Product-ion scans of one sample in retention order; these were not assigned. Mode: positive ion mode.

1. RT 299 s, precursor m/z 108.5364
(87.004 25%) (89.508 7%) (96.009 28%) (98.513 100%) (98.635 5%)

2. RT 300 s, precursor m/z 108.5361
(87.005 22%) (95.008 8%) (96.008 28%) (97.513 9%) (98.513 100%) (99.518 12%)
(104.531 12%)

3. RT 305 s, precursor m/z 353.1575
(168.978 9%) (169.012 11%) (173.140 8%) (199.106 10%) (233.007 10%) (239.125 10%)
(246.957 10%) (272.889 10%) (279.161 9%) (287.009 13%) (306.057 9%) (306.992 12%)
(308.994 11%) (353.159 100%)

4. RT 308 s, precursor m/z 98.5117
(87.001 13%) (88.520 11%) (98.511 100%)

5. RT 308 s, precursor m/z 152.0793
(97.990 21%) (110.974 32%) (112.943 20%) (128.023 25%) (129.063 100%) (132.038 66%)
(138.021 15%) (139.069 33%) (140.050 29%) (144.053 23%) (148.031 18%) (152.080 79%)

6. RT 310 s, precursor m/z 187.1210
(83.074 12%) (129.074 14%) (131.978 10%) (135.941 11%) (143.997 10%) (151.980 7%)
(153.016 10%) (161.029 21%) (163.042 14%) (163.114 9%) (165.068 20%) (181.011 12%)
(185.036 10%) (187.122 100%)

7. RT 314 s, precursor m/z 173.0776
(80.995 10%) (84.955 7%) (115.036 10%) (122.017 6%) (130.042 18%) (131.019 9%)
(132.002 20%) (143.995 9%) (149.939 6%) (150.014 100%) (151.010 7%) (167.949 15%)
(173.081 22%)

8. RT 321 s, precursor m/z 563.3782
(118.094 7%) (257.765 6%) (363.076 5%) (417.920 5%) (435.899 6%) (446.013 6%)
(450.954 6%) (466.764 5%) (469.533 5%) (476.851 5%) (508.890 5%) (543.394 6%)
(559.931 6%) (563.375 100%)

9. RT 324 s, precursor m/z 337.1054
(227.035 12%) (238.983 10%) (247.058 15%) (261.030 12%) (264.965 13%) (265.024 13%)
(276.959 15%) (294.970 15%) (297.926 10%) (304.999 14%) (311.189 12%) (317.109 13%)
(325.034 15%) (337.104 100%)

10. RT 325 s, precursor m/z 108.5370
(85.011 31%) (87.004 100%) (96.011 57%) (99.003 15%) (105.030 27%)

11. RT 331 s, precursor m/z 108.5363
(87.001 82%) (90.021 94%) (95.011 68%) (96.005 100%)

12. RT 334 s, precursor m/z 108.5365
(87.001 100%) (93.019 43%) (96.011 24%) (99.002 24%) (105.017 61%)

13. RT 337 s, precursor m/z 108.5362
(87.005 100%) (90.903 54%) (96.007 53%) (105.014 100%)

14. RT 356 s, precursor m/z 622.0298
(192.976 3%) (204.973 3%) (245.935 3%) (247.959 3%) (271.929 4%) (289.946 3%)
(375.709 3%) (392.890 3%) (393.974 5%) (413.976 3%) (478.977 3%) (540.019 3%)
(620.423 3%) (622.030 100%)

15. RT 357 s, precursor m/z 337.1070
(157.989 8%) (159.042 9%) (165.008 7%) (172.016 7%) (202.955 6%) (236.877 7%)
(266.979 6%) (274.893 10%) (291.865 6%) (303.011 8%) (305.929 7%) (315.986 8%)
(335.227 13%) (337.106 100%)

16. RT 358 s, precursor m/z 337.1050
(158.991 11%) (182.074 10%) (242.955 13%) (257.016 12%) (257.047 11%) (258.075 11%)
(279.997 14%) (299.896 11%) (313.177 15%) (315.971 13%) (323.091 10%) (329.878 10%)
(331.212 25%) (337.104 100%)

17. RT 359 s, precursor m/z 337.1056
(158.970 6%) (219.993 8%) (229.146 6%) (247.996 6%) (258.936 5%) (263.024 11%)
(291.872 6%) (317.930 9%) (318.977 8%) (320.205 8%) (320.956 10%) (330.237 7%)
(335.114 5%) (337.105 100%)

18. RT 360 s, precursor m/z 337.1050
(86.106 15%) (132.005 10%) (208.997 10%) (238.939 13%) (252.881 16%) (266.945 11%)
(276.979 15%) (279.979 14%) (287.941 17%) (310.908 19%) (317.176 11%) (318.700 14%)
(333.029 12%) (337.109 100%)

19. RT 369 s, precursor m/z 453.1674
(132.046 79%) (140.145 94%) (184.073 88%) (200.908 94%) (223.994 88%) (321.894 100%)
(339.195 73%) (403.889 97%) (408.869 94%) (410.656 88%) (424.997 85%) (432.972 91%)
(433.289 79%) (451.209 76%)

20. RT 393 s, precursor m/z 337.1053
(136.061 13%) (137.059 13%) (140.917 19%) (186.881 18%) (222.950 13%) (228.982 12%)
(231.003 12%) (239.911 18%) (265.135 12%) (277.001 14%) (289.865 12%) (330.925 17%)
(335.216 13%) (337.101 100%)

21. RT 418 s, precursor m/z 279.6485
(85.026 62%) (104.110 71%) (112.985 60%) (118.918 84%) (125.001 100%) (129.090 62%)
(154.092 67%) (184.072 76%) (198.968 78%) (215.094 64%) (221.075 76%) (263.236 73%)
(264.938 69%) (267.999 53%)

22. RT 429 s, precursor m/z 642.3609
(122.063 18%) (188.094 63%) (189.098 20%) (189.155 15%) (204.019 18%) (339.291 74%)
(340.297 25%) (438.911 13%) (490.764 14%) (525.083 15%) (558.312 35%) (624.356 26%)
(625.354 17%) (642.359 100%)

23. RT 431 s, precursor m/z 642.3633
(86.099 13%) (170.082 16%) (188.091 51%) (220.034 14%) (339.288 88%) (404.930 18%)
(558.326 30%) (559.330 23%) (606.331 14%) (606.373 16%) (608.333 14%) (624.367 48%)
(626.363 14%) (642.365 100%)

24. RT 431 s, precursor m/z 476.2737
(120.963 8%) (167.146 8%) (228.971 8%) (259.989 8%) (264.918 7%) (296.921 8%)
(313.261 8%) (353.039 11%) (430.015 8%) (433.236 40%) (434.223 16%) (454.164 9%)
(474.275 9%) (476.279 100%)

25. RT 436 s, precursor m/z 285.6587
(86.095 60%) (131.005 58%) (166.985 58%) (184.078 73%) (198.964 62%) (200.019 67%)
(210.969 60%) (228.987 69%) (246.996 84%) (263.943 67%) (276.853 80%) (276.979 69%)
(277.020 60%) (277.154 100%)

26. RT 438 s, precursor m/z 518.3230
(104.108 50%) (184.075 100%) (222.957 16%) (257.115 10%) (313.295 11%) (350.967 12%)
(411.334 11%) (430.133 13%) (459.252 100%) (462.925 11%) (490.023 12%) (498.514 12%)
(516.311 11%) (518.327 83%)

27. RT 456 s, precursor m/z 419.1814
(86.098 9%) (169.025 10%) (186.026 8%) (263.017 8%) (263.255 8%) (298.121 10%)
(313.207 8%) (340.989 10%) (346.882 8%) (387.760 8%) (396.112 8%) (397.028 7%)
(416.746 7%) (419.182 100%)

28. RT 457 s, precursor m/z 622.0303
(238.086 6%) (274.923 5%) (288.067 5%) (289.917 4%) (311.949 5%) (314.986 4%)
(339.225 4%) (415.969 5%) (540.006 12%) (541.327 4%) (554.761 4%) (569.969 4%)
(574.972 4%) (622.027 100%)

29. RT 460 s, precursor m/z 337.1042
(140.987 9%) (167.022 11%) (175.007 9%) (179.008 9%) (213.975 13%) (224.939 8%)
(251.920 12%) (280.010 16%) (284.915 17%) (304.944 14%) (313.156 9%) (315.102 22%)
(323.902 11%) (337.106 100%)

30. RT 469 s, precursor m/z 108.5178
(80.734 5%) (86.507 13%) (96.009 26%) (96.514 14%) (97.515 10%) (97.803 4%)
(98.512 100%) (98.632 12%) (98.679 6%) (98.865 7%) (104.530 9%) (108.514 20%)

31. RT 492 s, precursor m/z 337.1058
(147.989 8%) (149.016 10%) (175.022 8%) (195.130 9%) (231.078 8%) (254.286 11%)
(261.974 12%) (263.002 9%) (267.936 8%) (272.923 8%) (300.966 8%) (311.953 8%)
(335.110 12%) (337.110 100%)

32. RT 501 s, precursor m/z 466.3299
(84.079 10%) (155.008 19%) (165.067 12%) (230.862 11%) (279.987 11%) (294.313 84%)
(295.325 24%) (312.958 10%) (410.385 10%) (419.057 10%) (421.906 11%) (424.291 10%)
(453.078 12%) (466.333 100%)

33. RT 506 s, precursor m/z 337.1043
(149.057 11%) (179.010 11%) (180.933 10%) (207.042 12%) (226.938 10%) (248.257 10%)
(277.108 22%) (279.194 13%) (295.124 14%) (309.092 10%) (314.952 11%) (330.942 21%)
(332.930 12%) (337.100 100%)

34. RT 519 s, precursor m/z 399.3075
(173.957 44%) (248.211 67%) (248.891 49%) (282.932 35%) (331.209 90%) (339.223 100%)
(339.383 43%) (340.220 36%) (347.042 36%) (347.186 43%) (348.930 40%) (356.036 81%)
(362.978 63%) (364.901 41%)

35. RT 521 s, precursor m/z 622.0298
(204.102 7%) (244.927 4%) (245.939 5%) (247.929 5%) (274.930 4%) (338.010 5%)
(398.784 4%) (438.884 4%) (477.992 11%) (522.945 5%) (540.003 8%) (590.932 5%)
(619.350 4%) (622.029 100%)

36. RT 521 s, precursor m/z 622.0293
(230.920 5%) (245.964 5%) (267.945 5%) (309.952 5%) (332.934 5%) (413.957 5%)
(455.980 5%) (475.985 5%) (540.001 5%) (558.028 6%) (567.051 5%) (619.350 6%)
(619.440 24%) (622.029 100%)

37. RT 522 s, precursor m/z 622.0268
(84.044 5%) (245.937 6%) (246.918 7%) (268.926 5%) (282.291 5%) (405.440 5%)
(415.978 6%) (477.995 5%) (539.996 8%) (543.778 5%) (619.397 10%) (619.437 34%)
(620.443 16%) (622.029 100%)

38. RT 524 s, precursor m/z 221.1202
(105.067 10%) (107.028 9%) (109.102 11%) (149.017 11%) (155.932 9%) (167.025 11%)
(181.095 9%) (191.090 8%) (204.023 9%) (208.009 12%) (212.114 8%) (217.971 9%)
(218.118 9%) (221.120 100%)

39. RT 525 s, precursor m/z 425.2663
(85.027 10%) (87.044 9%) (123.117 11%) (155.016 9%) (163.018 9%) (249.004 9%)
(260.919 10%) (337.243 9%) (357.231 9%) (411.701 9%) (413.318 11%) (413.767 10%)
(423.435 10%) (425.268 100%)

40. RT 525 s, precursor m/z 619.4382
(210.079 2%) (212.914 3%) (246.920 2%) (301.895 2%) (351.964 4%) (393.972 4%)
(430.096 2%) (457.748 3%) (533.381 2%) (536.991 2%) (553.161 3%) (575.683 2%)
(610.610 3%) (619.440 100%)

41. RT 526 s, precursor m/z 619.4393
(159.063 3%) (196.061 4%) (264.933 4%) (266.899 3%) (274.105 3%) (368.961 3%)
(393.975 4%) (413.971 3%) (437.232 3%) (522.908 4%) (568.057 3%) (568.772 4%)
(580.037 3%) (619.440 100%)

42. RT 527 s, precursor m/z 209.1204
(84.959 21%) (91.052 10%) (102.970 20%) (118.988 10%) (143.998 30%) (149.010 21%)
(162.008 14%) (167.021 20%) (169.085 15%) (181.109 20%) (187.138 16%) (195.921 12%)
(200.113 19%) (209.123 100%)

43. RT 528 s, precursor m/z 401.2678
(110.104 6%) (111.109 6%) (137.062 6%) (167.023 6%) (192.918 6%) (311.197 7%)
(331.216 13%) (339.222 12%) (350.062 7%) (357.239 7%) (399.204 7%) (399.308 64%)
(399.764 8%) (401.270 100%)

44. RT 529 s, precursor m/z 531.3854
(142.981 6%) (184.891 7%) (332.754 6%) (394.883 8%) (401.411 7%) (402.269 7%)
(411.034 7%) (419.259 7%) (421.167 5%) (445.071 6%) (473.484 6%) (493.282 7%)
(517.154 8%) (531.391 100%)

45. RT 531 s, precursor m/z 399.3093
(97.032 3%) (111.040 3%) (148.053 3%) (183.007 3%) (240.846 3%) (283.231 4%)
(287.934 3%) (331.229 4%) (339.221 4%) (348.819 4%) (348.896 5%) (351.250 4%)
(383.087 4%) (399.310 100%)

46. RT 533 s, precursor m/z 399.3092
(185.004 10%) (203.014 10%) (208.033 9%) (231.076 10%) (252.950 11%) (259.160 11%)
(264.277 11%) (294.987 12%) (331.218 12%) (357.238 10%) (374.795 10%) (379.312 11%)
(389.296 14%) (399.307 100%)

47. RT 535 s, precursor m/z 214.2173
(83.088 12%) (85.962 7%) (116.003 9%) (125.989 23%) (142.966 9%) (148.994 12%)
(174.958 12%) (180.966 11%) (192.967 9%) (193.042 9%) (210.267 7%) (210.984 8%)
(211.154 8%) (214.217 100%)

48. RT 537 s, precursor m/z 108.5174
(77.999 50%) (87.008 88%) (88.022 64%) (97.008 100%) (98.014 45%)

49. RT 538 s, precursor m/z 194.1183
(94.999 10%) (107.049 8%) (131.972 7%) (135.048 19%) (154.965 7%) (169.996 6%)
(174.897 6%) (178.993 7%) (187.962 8%) (188.958 5%) (194.119 100%)

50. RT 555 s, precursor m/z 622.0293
(198.108 5%) (247.934 6%) (393.969 7%) (412.990 5%) (423.272 5%) (427.326 5%)
(443.243 6%) (477.992 9%) (487.123 6%) (540.014 7%) (556.671 5%) (558.022 12%)
(558.715 4%) (622.031 100%)

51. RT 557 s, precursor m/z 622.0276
(212.913 7%) (245.944 7%) (287.945 10%) (291.939 10%) (309.956 6%) (331.956 7%)
(415.152 5%) (444.857 5%) (474.476 6%) (477.988 7%) (540.006 8%) (543.299 6%)
(582.463 5%) (622.032 100%)

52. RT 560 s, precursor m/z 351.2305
(81.074 28%) (84.960 12%) (116.029 10%) (167.023 11%) (199.028 10%) (202.059 12%)
(264.137 12%) (268.182 15%) (284.147 11%) (289.186 11%) (329.159 13%) (331.306 27%)
(349.235 29%) (351.234 100%)

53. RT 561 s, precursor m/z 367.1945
(133.038 6%) (143.090 9%) (163.041 12%) (169.050 8%) (175.135 7%) (194.124 6%)
(195.133 8%) (274.961 7%) (288.024 6%) (299.196 7%) (329.257 7%) (349.253 9%)
(365.145 8%) (367.192 100%)

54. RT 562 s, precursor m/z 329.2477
(105.069 12%) (117.069 13%) (133.098 17%) (145.103 10%) (157.100 9%) (163.146 10%)
(167.108 11%) (183.114 11%) (185.134 11%) (199.115 10%) (227.140 10%) (311.242 21%)
(312.252 11%) (329.250 100%)

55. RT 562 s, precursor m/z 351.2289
(117.078 9%) (140.891 8%) (165.869 9%) (184.074 22%) (199.150 12%) (223.089 9%)
(243.094 9%) (248.169 10%) (251.994 12%) (276.871 8%) (330.217 9%) (349.108 9%)
(349.259 9%) (351.230 100%)

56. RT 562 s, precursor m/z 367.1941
(157.897 8%) (184.098 13%) (189.083 6%) (210.092 7%) (227.061 6%) (237.084 7%)
(254.078 8%) (289.104 7%) (290.889 6%) (293.809 7%) (352.053 8%) (365.128 11%)
(365.225 6%) (367.195 100%)

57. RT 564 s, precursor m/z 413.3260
(95.089 6%) (97.063 7%) (162.046 6%) (164.012 7%) (322.901 8%) (337.208 28%)
(338.926 6%) (339.220 19%) (340.229 10%) (346.984 7%) (349.206 7%) (389.241 7%)
(394.164 7%) (413.323 100%)

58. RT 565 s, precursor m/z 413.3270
(90.975 8%) (163.014 17%) (185.133 8%) (235.282 7%) (262.250 7%) (337.163 7%)
(337.216 26%) (339.235 9%) (340.362 7%) (351.881 8%) (359.199 10%) (390.396 8%)
(400.791 8%) (413.322 100%)

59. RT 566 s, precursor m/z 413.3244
(82.017 10%) (133.930 12%) (164.017 7%) (198.963 9%) (220.909 8%) (221.904 10%)
(230.030 10%) (319.177 9%) (337.202 26%) (339.219 14%) (341.242 8%) (341.864 7%)
(367.205 11%) (413.328 100%)

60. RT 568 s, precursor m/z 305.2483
(81.067 15%) (107.086 9%) (121.097 13%) (137.140 19%) (163.149 17%) (177.135 12%)
(193.123 10%) (195.139 11%) (217.153 13%) (221.150 13%) (258.928 11%) (287.233 23%)
(300.889 10%) (305.251 100%)

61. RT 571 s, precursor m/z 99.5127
(79.016 62%) (82.065 42%) (96.008 84%) (97.008 100%)

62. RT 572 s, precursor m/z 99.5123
(77.999 14%) (88.003 29%) (96.008 31%) (97.010 100%) (97.029 36%) (98.005 9%)

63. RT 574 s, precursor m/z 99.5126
(88.009 21%) (92.946 17%) (95.089 18%) (96.006 39%) (97.008 100%)

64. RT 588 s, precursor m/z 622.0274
(164.096 5%) (167.036 4%) (186.963 5%) (210.933 5%) (247.934 5%) (318.122 5%)
(329.961 9%) (413.976 7%) (420.878 5%) (477.987 6%) (540.017 9%) (558.017 11%)
(573.359 4%) (622.026 100%)

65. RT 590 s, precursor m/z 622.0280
(183.945 3%) (299.257 4%) (329.960 3%) (333.970 3%) (360.973 4%) (415.999 4%)
(455.327 3%) (477.993 6%) (530.095 4%) (540.007 13%) (555.716 4%) (584.876 3%)
(614.766 4%) (622.026 100%)

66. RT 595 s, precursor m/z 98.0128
(88.024 80%) (96.007 100%)

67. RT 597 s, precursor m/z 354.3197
(75.023 12%) (95.016 9%) (121.068 10%) (131.086 9%) (184.073 23%) (217.013 18%)
(249.128 10%) (264.283 11%) (321.033 13%) (331.303 37%) (333.309 20%) (349.256 11%)
(349.313 38%) (354.316 100%)

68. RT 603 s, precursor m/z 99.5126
(88.005 50%) (96.015 36%) (97.011 100%) (98.010 20%)

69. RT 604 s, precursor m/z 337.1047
(161.844 9%) (265.103 10%) (277.222 14%) (292.840 12%) (293.230 13%) (303.242 26%)
(303.742 11%) (310.855 17%) (313.179 10%) (320.106 14%) (331.220 44%) (335.203 18%)
(335.228 32%) (337.105 100%)

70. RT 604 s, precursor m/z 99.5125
(88.020 13%) (97.010 100%) (97.072 20%) (98.004 17%)

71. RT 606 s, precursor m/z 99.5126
(74.938 30%) (96.011 38%) (97.009 100%) (97.028 30%)

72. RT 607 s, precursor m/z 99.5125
(78.999 20%) (87.004 12%) (94.945 19%) (96.009 19%) (97.010 100%) (97.030 47%)

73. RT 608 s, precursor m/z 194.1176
(85.103 11%) (107.053 8%) (119.002 8%) (135.042 9%) (152.085 7%) (152.989 5%)
(158.020 8%) (167.074 10%) (172.972 26%) (188.026 6%) (189.976 6%) (194.120 100%)

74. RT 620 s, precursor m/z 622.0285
(117.098 6%) (254.935 6%) (274.093 6%) (287.949 5%) (374.106 5%) (392.729 5%)
(415.041 6%) (426.030 5%) (513.733 7%) (540.017 6%) (547.686 5%) (558.017 9%)
(619.362 4%) (622.028 100%)

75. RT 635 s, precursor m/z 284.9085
(83.087 60%) (117.964 35%) (131.977 55%) (209.196 40%) (215.889 36%) (222.857 38%)
(230.874 60%) (233.903 65%) (235.896 40%) (261.898 85%) (264.874 36%) (279.899 100%)
(283.146 42%) (283.290 53%)

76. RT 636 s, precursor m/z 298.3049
(256.264 100%) (257.267 11%)

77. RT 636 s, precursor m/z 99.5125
(88.005 12%) (88.501 12%) (97.010 100%) (98.009 25%) (99.513 51%)

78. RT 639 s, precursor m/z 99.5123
(88.004 36%) (88.023 20%) (90.003 21%) (92.947 22%) (97.009 100%)

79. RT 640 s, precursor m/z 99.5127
(88.005 74%) (89.950 20%) (97.010 100%) (98.007 39%)

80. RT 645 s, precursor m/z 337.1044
(80.948 9%) (81.068 10%) (89.058 8%) (165.023 7%) (246.898 7%) (247.130 9%)
(272.902 7%) (293.840 7%) (296.270 9%) (296.878 7%) (312.876 9%) (315.082 8%)
(317.734 7%) (337.105 100%)

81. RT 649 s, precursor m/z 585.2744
(199.125 4%) (212.133 8%) (225.099 4%) (240.124 5%) (271.150 8%) (286.120 5%)
(299.139 100%) (300.143 17%) (349.271 3%) (482.725 4%) (504.344 5%) (582.364 11%)
(582.870 14%) (583.367 4%)

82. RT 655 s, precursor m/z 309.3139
(85.104 10%) (109.097 8%) (110.095 11%) (116.013 10%) (202.899 7%) (220.900 11%)
(261.931 19%) (268.798 8%) (270.279 45%) (271.278 9%) (279.193 7%) (283.885 8%)
(287.007 6%) (309.317 100%)

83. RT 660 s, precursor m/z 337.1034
(181.077 9%) (189.164 14%) (203.878 11%) (256.920 10%) (275.916 13%) (291.879 11%)
(298.312 9%) (308.898 12%) (311.865 13%) (316.975 10%) (334.797 14%) (335.100 13%)
(335.215 11%) (337.107 100%)

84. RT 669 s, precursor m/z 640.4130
(87.045 7%) (229.135 2%) (284.815 2%) (401.430 3%) (414.015 2%) (542.779 2%)
(569.045 2%) (572.356 2%) (617.595 2%) (637.930 17%) (638.032 2%) (638.382 3%)
(638.437 20%) (640.409 100%)

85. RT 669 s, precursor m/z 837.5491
(184.074 100%) (185.074 8%) (354.302 7%) (575.509 8%) (577.518 77%) (578.528 31%)
(579.514 9%) (651.545 9%) (653.561 16%) (654.572 7%) (655.567 30%) (656.570 20%)
(834.594 16%) (836.021 9%)

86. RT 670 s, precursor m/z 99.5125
(87.983 20%) (88.001 17%) (96.962 13%) (97.008 100%)

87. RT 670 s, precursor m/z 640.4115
(87.044 11%) (145.087 4%) (200.125 5%) (233.175 2%) (243.119 2%) (284.814 3%)
(315.807 3%) (316.213 3%) (617.409 4%) (617.910 3%) (637.412 7%) (637.932 25%)
(638.441 15%) (640.412 100%)

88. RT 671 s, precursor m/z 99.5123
(74.936 11%) (88.007 32%) (97.011 100%) (98.005 33%)

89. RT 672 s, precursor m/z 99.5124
(74.952 12%) (88.000 17%) (93.959 17%) (97.010 100%) (97.066 21%)

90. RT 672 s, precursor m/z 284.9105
(210.886 67%) (217.860 31%) (221.113 35%) (228.896 91%) (232.862 35%) (243.884 44%)
(244.119 36%) (246.904 35%) (259.908 31%) (260.857 31%) (260.905 46%) (261.893 91%)
(279.908 100%) (281.903 51%)

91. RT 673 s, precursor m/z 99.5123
(88.004 24%) (97.010 100%) (99.513 85%)

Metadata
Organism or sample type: Mus musculus
Instrument: maXis
Material: fetal intestine
Data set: CalTech murine model autism study
MassIVE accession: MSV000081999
